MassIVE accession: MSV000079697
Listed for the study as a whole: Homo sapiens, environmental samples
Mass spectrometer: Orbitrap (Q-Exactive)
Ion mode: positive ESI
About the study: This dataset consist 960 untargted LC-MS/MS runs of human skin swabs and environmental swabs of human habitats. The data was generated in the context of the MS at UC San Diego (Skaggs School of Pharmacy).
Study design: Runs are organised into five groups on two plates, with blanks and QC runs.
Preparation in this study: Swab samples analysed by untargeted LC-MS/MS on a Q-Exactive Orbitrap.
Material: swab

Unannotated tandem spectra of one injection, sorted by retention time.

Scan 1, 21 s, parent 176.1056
high (over 30%) | 134.0714	135.0792	176.1056
mid (10 to 30%) | 82.0531	87.0455	88.0221	94.0533	95.0619	108.0686
low (up to 10%) | 86.0249	93.0462	120.0571	149.0253	161.0841

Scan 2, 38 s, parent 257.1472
high (over 30%) | 140.0681
mid (10 to 30%) | 253.8848	257.1480
low (up to 10%) | 141.0730	197.8934	215.9044	217.9615	234.9554

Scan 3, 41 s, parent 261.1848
high (over 30%) | 149.0252	205.1254	237.9088
mid (10 to 30%) | 84.9609	87.0452	98.0975	106.0874	151.0070	177.2029	255.9223

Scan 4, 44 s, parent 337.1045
high (over 30%) | 337.1038
mid (10 to 30%) | 315.8904
low (up to 10%) | 77.3845	127.2757	141.3565	264.3513	315.0148

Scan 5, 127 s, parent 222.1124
high (over 30%) | 113.9653	119.0494	141.9585	155.9745	156.9827	159.9714	177.9588	178.1253	200.0194	200.9722	222.1160
mid (10 to 30%) | 131.9744	163.0413	165.0570

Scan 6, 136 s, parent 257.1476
high (over 30%) | 140.0700
mid (10 to 30%) | 257.1504
low (up to 10%) | 141.0731

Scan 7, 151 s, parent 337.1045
high (over 30%) | 337.1039
mid (10 to 30%) | 149.0731
low (up to 10%) | 81.8820	272.1899

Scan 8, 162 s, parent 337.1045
high (over 30%) | 149.0710	337.1042
low (up to 10%) | 184.7850	217.1307	261.9330	309.3604

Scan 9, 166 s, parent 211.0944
high (over 30%) | 91.0547
mid (10 to 30%) | 105.0351	120.0823	149.0600	181.1040	211.0946
low (up to 10%) | 83.0224	88.0769	99.0454	145.0440	168.0790	192.1040

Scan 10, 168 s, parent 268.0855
high (over 30%) | 227.0590	245.0695	263.0800
low (up to 10%) | 105.0349	171.0347	244.8894	245.0470	246.0757	264.0860

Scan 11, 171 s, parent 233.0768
high (over 30%) | 99.9885	117.9978	233.0766
mid (10 to 30%) | 88.0229	118.0875	206.9812
low (up to 10%) | 84.9609	136.0098	175.0766	179.1093	188.9701	210.9523	211.9433	229.9975

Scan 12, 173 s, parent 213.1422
high (over 30%) | 213.1449
mid (10 to 30%) | 84.9610	88.0770	91.0557	129.0482	145.0429	195.1337
low (up to 10%) | 83.0225	149.9419	176.9399	179.1017	196.0989	197.1132	204.9366

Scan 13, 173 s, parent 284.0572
high (over 30%) | 89.0603	261.0417
mid (10 to 30%) | 133.0875	239.1520	262.0498
low (up to 10%) | 225.0230	239.1296	243.0349	263.0814

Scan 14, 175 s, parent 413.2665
high (over 30%) | 413.2651
mid (10 to 30%) | 89.0609	301.1458
low (up to 10%) | 133.0873	315.0969

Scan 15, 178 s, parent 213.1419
high (over 30%) | 213.1415
mid (10 to 30%) | 88.0771	129.0482	145.0428	149.9427	195.1344
low (up to 10%) | 81.0710	83.0226	84.9607	91.0555	131.0284	176.9410	179.1012	197.1125

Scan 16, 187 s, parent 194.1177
high (over 30%) | 135.0460	194.1209
mid (10 to 30%) | 113.9655
low (up to 10%) | 89.0613	107.0508	109.9606	131.9762	133.0879	136.0496	149.9621	170.9758

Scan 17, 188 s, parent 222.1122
high (over 30%) | 113.9639	119.0508	141.9586	155.9746	156.9825	159.9691	177.9563	200.9722	222.1160
mid (10 to 30%) | 131.9745	163.0411	165.0543	174.9956	178.1227

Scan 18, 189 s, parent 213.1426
high (over 30%) | 88.0764	145.0446	213.1453
mid (10 to 30%) | 84.9610	91.0556	149.9422	195.1342
low (up to 10%) | 83.0225	95.0869	109.1026	129.0494	153.0932	172.9788	176.9398

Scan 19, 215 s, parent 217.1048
high (over 30%) | 217.1045
mid (10 to 30%) | 172.9550	194.9430
low (up to 10%) | 80.9490	92.0537	93.1228	130.0338	135.1183	154.9429	157.0280	176.1484	190.9536	200.1302	201.0871

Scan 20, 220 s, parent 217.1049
high (over 30%) | 217.1046
mid (10 to 30%) | 172.9546	194.9431
low (up to 10%) | 90.9778	92.0538	133.1035	135.1186	153.1290	154.9439	157.0285	176.1487	189.1915	190.9669	212.9551

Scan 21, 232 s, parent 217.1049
high (over 30%) | 217.1046
low (up to 10%) | 80.9491	83.0503	92.0538	151.0654	155.0719	157.0280	172.9550	176.1481	187.8423	190.9653	194.9461	200.1303	212.9562

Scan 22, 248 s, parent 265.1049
high (over 30%) | 265.1086
low (up to 10%) | 89.0610	95.0870	113.8533	159.1180	217.2265	219.0919

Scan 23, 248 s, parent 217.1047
high (over 30%) | 217.1045
low (up to 10%) | 80.9489	87.0452	91.9765	120.0317	157.0280	160.1177	172.9541	189.9730	194.9455

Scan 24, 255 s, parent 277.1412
high (over 30%) | 80.9492	149.0234	213.9226
mid (10 to 30%) | 219.0603
low (up to 10%) | 90.9778	187.9932	209.1687	231.9346	235.1718	235.2384	244.0814

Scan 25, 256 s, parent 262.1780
high (over 30%) | 90.9773
mid (10 to 30%) | 170.9571	242.2124	244.9419	245.1562

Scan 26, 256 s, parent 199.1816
high (over 30%) | 128.9508	135.9453	146.9612	153.9580	158.9636	199.1806
mid (10 to 30%) | 88.9689	100.0761	114.9718	125.0042	125.9614	158.0030	176.9744
low (up to 10%) | 107.9520

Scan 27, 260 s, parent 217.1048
high (over 30%) | 217.1045
low (up to 10%) | 80.9488	82.9459	105.0025	118.1070	145.1019	154.9329	157.0278	172.9542	173.0826	194.9460

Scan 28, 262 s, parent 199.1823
high (over 30%) | 128.9509	135.9453	146.9612	153.9557	158.9615	199.1815
mid (10 to 30%) | 88.9689	100.0760	114.9731	125.0026	125.9626	176.9744
low (up to 10%) | 81.0712	158.0051

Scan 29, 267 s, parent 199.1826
high (over 30%) | 128.9509	135.9454	146.9613	153.9557	158.9635	199.1810
mid (10 to 30%) | 88.9691	100.0760	114.9719	125.0026	125.9612	176.9743
low (up to 10%) | 106.9934	158.0049

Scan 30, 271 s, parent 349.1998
high (over 30%) | 349.1980
mid (10 to 30%) | 90.9781
low (up to 10%) | 247.2489	339.7751

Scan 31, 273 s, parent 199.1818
high (over 30%) | 128.9509	135.9454	146.9614	158.9614	199.1807
mid (10 to 30%) | 88.9698	100.0761	114.9717	125.0029	125.9628	153.9559	176.9719
low (up to 10%) | 107.9522	158.0053

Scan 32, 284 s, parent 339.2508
high (over 30%) | 339.2502
low (up to 10%) | 93.0714	95.0867	102.8636	142.9712	143.1619	240.9150	277.1891	287.2047	305.2140

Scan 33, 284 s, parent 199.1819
high (over 30%) | 100.0760	128.9508	135.9453	146.9612	158.9635	199.1807
mid (10 to 30%) | 88.9698	114.9721	125.0027	125.9627	153.9558	155.9768	176.9722
low (up to 10%) | 83.0869

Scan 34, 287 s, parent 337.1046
high (over 30%) | 337.1045
low (up to 10%) | 80.9489	82.1090	149.0719	296.1540

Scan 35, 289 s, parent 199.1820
high (over 30%) | 100.0761	128.9509	135.9471	146.9613	158.9635	199.1805
mid (10 to 30%) | 88.9689	125.0028	125.9626	153.9580	155.9765	176.9716
low (up to 10%) | 131.9759	140.0487

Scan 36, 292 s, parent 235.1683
high (over 30%) | 235.1682
mid (10 to 30%) | 90.9781	95.0868	99.9885	117.9987	118.0872	172.9797	179.1086	213.9256
low (up to 10%) | 81.0712	90.9729	109.1025	113.9652	201.9251

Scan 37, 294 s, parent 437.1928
high (over 30%) | 437.1920
mid (10 to 30%) | 149.0253
low (up to 10%) | 88.1164	204.9043	389.1102

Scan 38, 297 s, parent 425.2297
high (over 30%) | 425.2287
mid (10 to 30%) | 322.3172
low (up to 10%) | 83.9715	90.9779	202.8884	211.0653	220.9377	324.3294

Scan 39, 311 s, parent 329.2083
high (over 30%) | 329.2078
mid (10 to 30%) | 124.0872	165.1136	171.0138	207.1241
low (up to 10%) | 95.0867	155.0204	166.0987	210.1868	239.1165	264.8746	285.1891	295.2284	307.2169

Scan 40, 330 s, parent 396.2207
high (over 30%) | 335.1664	337.1818	338.1851	355.1925
mid (10 to 30%) | 309.1505	327.1615	356.1954	373.1882
low (up to 10%) | 121.0665	189.0059	307.1407	333.1504	336.1761	353.1771

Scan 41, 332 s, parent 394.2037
high (over 30%) | 353.1835	371.1876
mid (10 to 30%) | 309.1521	337.1816	351.1613	355.1927	372.1908
low (up to 10%) | 195.1251	327.1670	335.1734	349.2343	354.1875	369.1714	373.1916

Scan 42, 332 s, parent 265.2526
high (over 30%) | 81.0705	83.0861	95.0860	97.1016	98.9846	109.1015	121.1013	123.1170	131.0339	135.1168	225.1275	247.2419
mid (10 to 30%) | 111.1171	149.1325

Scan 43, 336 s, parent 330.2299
high (over 30%) | 171.0139
mid (10 to 30%) | 155.0188	172.0162	207.1237	223.1179	239.1127	307.2118
low (up to 10%) | 124.0872	149.0597	153.0052	165.1155	221.1056	240.1172	308.2131

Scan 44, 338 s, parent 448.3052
high (over 30%) | 145.0666	201.1272	319.1535	375.2162
mid (10 to 30%) | 202.1339	257.1898	273.1478	301.1429	320.1581	376.2193
low (up to 10%) | 203.1458	283.1325	302.1506	329.2170

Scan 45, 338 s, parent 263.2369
high (over 30%) | 81.0705	83.0861	95.0860	97.1017	109.1015	121.1014	123.1168	135.1168	245.2265	247.2418
mid (10 to 30%) | 85.1019	93.0704	107.0859	149.1324

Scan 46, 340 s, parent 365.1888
high (over 30%) | 299.1301	301.1458	319.1563
mid (10 to 30%) | 279.1045	281.1200	283.1400	302.1489	303.1465	320.1594	321.1575	337.1675
low (up to 10%) | 174.9901	189.0057	324.1624

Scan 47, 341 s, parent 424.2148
high (over 30%) | 335.1665	337.1820	355.1927
mid (10 to 30%) | 338.1851	353.1769	356.1958
low (up to 10%) | 333.1512	336.1684	339.1849	378.2080

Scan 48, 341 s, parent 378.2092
high (over 30%) | 98.9846	335.1665	337.1819	355.1929
mid (10 to 30%) | 85.1017	333.1561	338.1851	353.1830	356.1956
low (up to 10%) | 89.0610	129.0716	331.2664	332.2970	336.1747

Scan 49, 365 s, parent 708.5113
high (over 30%) | 439.2029	495.2654	496.2689	551.3278	607.3904	663.4532
mid (10 to 30%) | 383.1401	440.2059	552.3317	608.3939	664.4565
low (up to 10%) | 327.0776	384.1432	497.2715

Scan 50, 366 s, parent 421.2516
high (over 30%) | 357.2083	375.2183
mid (10 to 30%) | 335.1658	337.1820	339.1974	355.1924	358.2112	359.2091	376.2213	377.2211
low (up to 10%) | 174.9901	189.0055	353.1764	356.2025

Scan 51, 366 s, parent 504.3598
high (over 30%) | 291.1136	347.1761	348.1788	403.2392
mid (10 to 30%) | 235.0552	292.1208	404.2468	459.3078	460.3107
low (up to 10%) | 85.0775	85.1028	87.0930	383.7146	388.0614

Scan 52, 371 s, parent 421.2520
high (over 30%) | 357.2086	375.2181
mid (10 to 30%) | 173.0134	189.0081	335.1655	337.1823	339.1978	355.1926	358.2119	359.2105	377.2234
low (up to 10%) | 174.9925	338.1909	376.2295

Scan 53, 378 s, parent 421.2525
high (over 30%) | 355.1923	357.2080	375.2176
mid (10 to 30%) | 85.0774	89.0608	149.0249	335.1727	337.1873	358.2173	359.2154	376.2278
low (up to 10%) | 174.9917	195.1246	377.2247

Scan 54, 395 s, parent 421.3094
high (over 30%) | 421.3099
mid (10 to 30%) | 365.2471
low (up to 10%) | 89.0610	309.1845	310.1931	357.2139	366.2506

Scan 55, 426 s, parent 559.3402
high (over 30%) | 222.9645	279.0269
mid (10 to 30%) | 280.0298	335.0896
low (up to 10%) | 95.0496	127.0213	128.9228	149.0981	183.0837	188.9767	204.9540	223.9674	278.9989	281.0279

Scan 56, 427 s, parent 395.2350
high (over 30%) | 349.2409	395.2404
mid (10 to 30%) | 189.0081	331.1842	349.1943
low (up to 10%) | 87.0928	116.9732	173.0131	303.2333	313.1736	333.1751	350.2016	350.2418	367.2037

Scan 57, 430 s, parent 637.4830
high (over 30%) | 233.1903	563.4085	619.4718	620.4760
mid (10 to 30%) | 177.1301	234.1969	293.1577	295.1696	349.2153	377.2177	405.3031	433.2739	451.2912	564.4246

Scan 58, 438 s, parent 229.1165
high (over 30%) | 147.0684	187.0978	188.1082
mid (10 to 30%) | 147.0806	148.0884	149.0822	188.0935	189.1122
low (up to 10%) | 106.0403	110.0728	122.0730	161.0822	190.1084	202.1083

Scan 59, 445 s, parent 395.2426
high (over 30%) | 349.2412	395.2408
mid (10 to 30%) | 90.9779	189.0082	350.2440
low (up to 10%) | 110.0725	158.9653	174.9924	206.1202	303.2311	331.1799	333.1799	349.1951	355.1915

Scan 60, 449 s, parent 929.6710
high (over 30%) | 929.6715
low (up to 10%) | 87.0450	117.0925	207.1587	781.6387

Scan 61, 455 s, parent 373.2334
high (over 30%) | 90.9772	327.2268	328.2306
mid (10 to 30%) | 373.2369
low (up to 10%) | 327.1931

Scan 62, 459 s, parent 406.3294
high (over 30%) | 360.3233	406.3280
mid (10 to 30%) | 135.0043	361.3342
low (up to 10%) | 85.0770	98.0725	110.0722	151.0989	211.2009	253.7128	362.3347

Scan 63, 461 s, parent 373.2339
high (over 30%) | 90.9771	327.2267
mid (10 to 30%) | 328.2307	373.2368

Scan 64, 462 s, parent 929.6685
high (over 30%) | 929.6722
low (up to 10%) | 99.0815	135.9772	138.1180	234.2869	316.7108	537.8647	566.4948	885.6232

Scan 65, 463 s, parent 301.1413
high (over 30%) | 301.1456
mid (10 to 30%) | 80.9491	261.1889
low (up to 10%) | 90.9778	107.9679	110.0726	112.0879	139.0993	148.0892	151.0990	176.0947	177.1159	211.1289	265.9968

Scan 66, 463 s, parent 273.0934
high (over 30%) | 273.0940
mid (10 to 30%) | 80.9492	165.0087	174.0087
low (up to 10%) | 90.0564	110.0731	112.0881	122.0724	146.9994	150.1027	167.0086	176.0094	232.0716	233.0797

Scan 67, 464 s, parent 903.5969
high (over 30%) | 903.5884
low (up to 10%) | 90.9780	158.9660	216.9260	226.9515	837.5144	858.5645	858.8950	869.5610	869.7984	870.0603	870.3220	882.5767	888.3296

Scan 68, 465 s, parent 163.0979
high (over 30%) | 83.0620	122.0733	124.0889	148.0892	163.1005
mid (10 to 30%) | 81.0463	107.0622	123.0797	123.0936	136.0891	140.9931	147.0940
low (up to 10%) | 113.9655	124.0782

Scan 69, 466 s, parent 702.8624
high (over 30%) | 90.9771	158.9641	226.9514
mid (10 to 30%) | 362.9262
low (up to 10%) | 294.9387	430.9134

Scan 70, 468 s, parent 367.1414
high (over 30%) | 268.0615	270.0597	309.0880
mid (10 to 30%) | 90.9771	269.0654	310.0911	311.0861
low (up to 10%) | 80.9484	82.9456	138.9945	227.0350	228.0225	244.0612

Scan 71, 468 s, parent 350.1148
high (over 30%) | 268.0615	270.0598	309.0880
mid (10 to 30%) | 269.0655	311.0864
low (up to 10%) | 90.9771	227.0351	228.0191	229.0139	310.0990

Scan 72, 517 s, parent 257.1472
high (over 30%) | 140.0681
mid (10 to 30%) | 253.8856
low (up to 10%) | 234.9565

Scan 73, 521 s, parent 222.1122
high (over 30%) | 155.9746	156.9824	177.9564	200.0197	200.9721	222.1158
mid (10 to 30%) | 113.9653	119.0492	137.9659	141.9588	159.9714	165.0568	174.9931	178.1227

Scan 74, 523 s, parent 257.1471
high (over 30%) | 140.0681
mid (10 to 30%) | 234.9556
low (up to 10%) | 215.9043	253.8841

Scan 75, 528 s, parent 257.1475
high (over 30%) | 140.0682
mid (10 to 30%) | 257.1501
low (up to 10%) | 197.8934	217.9626	234.9554	253.8851

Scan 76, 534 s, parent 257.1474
high (over 30%) | 140.0681
mid (10 to 30%) | 234.9557
low (up to 10%) | 197.8926	217.9630	253.8839	257.1511

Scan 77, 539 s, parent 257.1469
high (over 30%) | 140.0681
mid (10 to 30%) | 234.9553
low (up to 10%) | 141.0732	217.9613	253.8839	257.1505
